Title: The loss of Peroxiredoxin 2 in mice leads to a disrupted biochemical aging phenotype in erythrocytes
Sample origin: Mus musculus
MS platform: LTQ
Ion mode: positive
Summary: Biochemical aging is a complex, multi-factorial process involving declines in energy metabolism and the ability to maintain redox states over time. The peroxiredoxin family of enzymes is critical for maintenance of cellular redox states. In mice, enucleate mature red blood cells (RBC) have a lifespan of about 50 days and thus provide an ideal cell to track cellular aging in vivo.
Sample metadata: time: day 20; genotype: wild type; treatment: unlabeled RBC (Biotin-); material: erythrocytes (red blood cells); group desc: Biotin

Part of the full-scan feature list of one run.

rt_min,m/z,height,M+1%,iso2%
4.99,167.0,5.4e4,-,-
4.99,412.1,3.7e4,-,-
4.99,452.9,1.2e4,-,-
4.99,483.2,1.1e4,-,-
4.99,706.5,9.8e3,-,-
4.99,977.1,6.7e3,-,-
5.00,500.2,3.0e4,25,-
5.00,576.3,2.6e4,-,-
5.00,505.3,2.3e4,-,-
5.00,523.0,1.8e4,-,-
5.00,525.0,1.8e4,-,-
5.00,507.3,1.3e4,38,-
5.00,637.5,1.1e4,-,-
5.00,482.2,9.0e3,-,-
5.00,531.2,7.2e3,-,-
5.00,661.3,7.1e3,-,-
5.00,573.3,6.8e3,-,-
5.00,328.1,3.9e4,-,-
5.00,333.3,3.9e4,-,-
5.00,410.3,3.3e4,-,-
5.00,242.2,2.4e4,-,-
5.00,220.1,1.9e4,-,-
5.00,676.3,1.2e4,50,-
5.00,607.5,1.0e4,-,-
5.00,686.9,8.3e3,-,-
5.00,567.9,7.4e3,-,-
5.00,624.4,7.2e3,-,-
5.01,327.2,3.4e4,-,-
5.01,404.6,9.4e3,-,-
5.01,457.2,9.0e3,-,-
5.01,545.3,7.1e3,-,-
5.01,701.9,6.0e3,-,-
5.02,512.3,2.2e4,46,-
5.02,517.3,2.0e4,-,-
5.02,511.3,7.7e3,-,-
5.03,437.2,4.4e4,-,-
5.03,672.6,1.1e4,-,-
5.03,526.0,1.1e4,-,-
5.03,806.0,1.0e4,-,-
5.03,519.7,1.0e4,-,-
5.03,405.5,8.8e3,-,-
5.03,738.4,8.7e3,-,-
5.03,536.1,8.4e3,-,-
5.03,599.2,6.3e3,-,-
5.03,316.3,5.1e4,-,-
5.03,615.9,7.4e3,-,-
5.03,515.3,7.3e3,-,-
5.03,553.2,7.0e3,-,-
5.04,458.1,1.9e4,-,-
5.04,459.3,1.7e4,-,-
5.04,371.2,1.7e4,-,-
5.04,645.3,1.2e4,-,-
5.04,128.3,1.1e4,-,-
5.04,530.2,9.6e3,-,-
5.04,509.4,9.4e3,-,-
5.04,904.0,9.2e3,-,-
5.04,675.6,9.2e3,-,-
5.04,154.2,8.7e3,-,-
5.04,610.9,8.5e3,-,-
5.05,326.4,5.0e4,-,-
5.05,446.3,3.4e4,-,-
5.05,834.4,2.4e4,-,-
5.05,860.1,1.5e4,-,-
5.05,604.5,1.5e4,-,-
5.05,714.6,1.3e4,-,-
5.05,468.0,1.1e4,-,-
5.05,552.3,9.2e3,-,-
5.05,636.2,9.1e3,-,-
5.05,836.4,9.0e3,-,-
5.05,643.0,7.7e3,-,-
5.06,600.3,5.5e4,48,-
5.06,561.4,4.2e4,34,-
5.06,281.3,4.0e4,-,-
5.06,690.2,3.6e4,47,-
5.06,649.5,2.9e4,40,-
5.06,693.5,2.1e4,44,-
5.06,688.3,1.5e4,67,-
5.06,520.3,1.3e4,49,-
5.06,804.9,1.1e4,-,-
5.06,999.5,1.0e4,-,-
5.06,480.3,1.0e4,-,-
5.06,739.9,1.0e4,-,-
5.06,719.2,9.6e3,-,-
5.06,736.5,9.1e3,-,-
5.06,539.2,8.7e3,-,-
5.06,494.9,8.3e3,-,-
5.06,625.0,8.0e3,-,-
5.06,589.4,7.7e3,-,-
5.06,655.1,7.4e3,-,-
5.06,508.5,7.0e3,-,-
5.06,263.3,4.7e4,-,-
5.06,605.4,4.1e4,52,-
5.06,556.2,4.0e4,41,-
5.06,717.4,1.8e4,-,-
5.06,809.7,1.3e4,-,-
5.06,551.3,1.0e4,-,-
5.06,122.3,1.0e4,-,-
5.06,590.3,9.5e3,-,-
5.06,473.2,8.6e3,-,-
5.06,497.3,7.3e3,-,-
